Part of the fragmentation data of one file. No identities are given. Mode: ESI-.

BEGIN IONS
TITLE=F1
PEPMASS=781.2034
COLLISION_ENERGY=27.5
96.9696 100
439.0863 39
78.9591 22
END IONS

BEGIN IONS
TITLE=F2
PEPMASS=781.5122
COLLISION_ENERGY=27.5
251.2017 100
59.0138 9
487.2928 4
END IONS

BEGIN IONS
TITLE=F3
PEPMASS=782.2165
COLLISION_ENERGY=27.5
193.0507 100
149.0608 22
355.1036 15
471.1151 13
134.0375 12
178.0273 11
71.0139 8
453.1056 6
115.0035 4
END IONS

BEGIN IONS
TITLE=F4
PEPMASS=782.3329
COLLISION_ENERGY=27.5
121.0295 100
59.0139 26
660.2944 4
230.2181 3
336.3482 3
192.1027 3
187.1348 3
223.1673 3
116.0821 2
END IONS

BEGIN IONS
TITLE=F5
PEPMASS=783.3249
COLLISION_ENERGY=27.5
59.0139 100
END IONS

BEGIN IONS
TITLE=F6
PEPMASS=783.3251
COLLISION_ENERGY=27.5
59.0139 100
772.7450 3
180.9855 3
748.7623 3
479.0829 2
124.8566 2
256.8567 2
413.2075 2
416.2423 2
103.9159 2
END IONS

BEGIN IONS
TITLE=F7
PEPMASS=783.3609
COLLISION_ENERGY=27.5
303.0510 100
125.0244 71
285.0405 64
177.0194 18
175.0398 14
153.0190 12
217.0510 10
178.9984 9
241.0507 9
259.0617 8
END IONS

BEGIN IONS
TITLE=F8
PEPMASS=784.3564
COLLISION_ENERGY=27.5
59.0139 100
END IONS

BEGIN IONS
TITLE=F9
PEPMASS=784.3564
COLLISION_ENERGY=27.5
59.0139 100
208.0980 12
250.1087 6
190.0875 5
546.2471 3
END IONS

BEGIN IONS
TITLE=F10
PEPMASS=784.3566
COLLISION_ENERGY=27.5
59.0139 100
END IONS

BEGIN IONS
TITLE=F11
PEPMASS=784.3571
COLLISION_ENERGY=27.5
59.0139 100
END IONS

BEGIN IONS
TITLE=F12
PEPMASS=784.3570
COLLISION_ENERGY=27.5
59.0139 100
END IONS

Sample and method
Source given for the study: Taxus wallichiana var. chinensis
Instrument: Q Exactive
Study: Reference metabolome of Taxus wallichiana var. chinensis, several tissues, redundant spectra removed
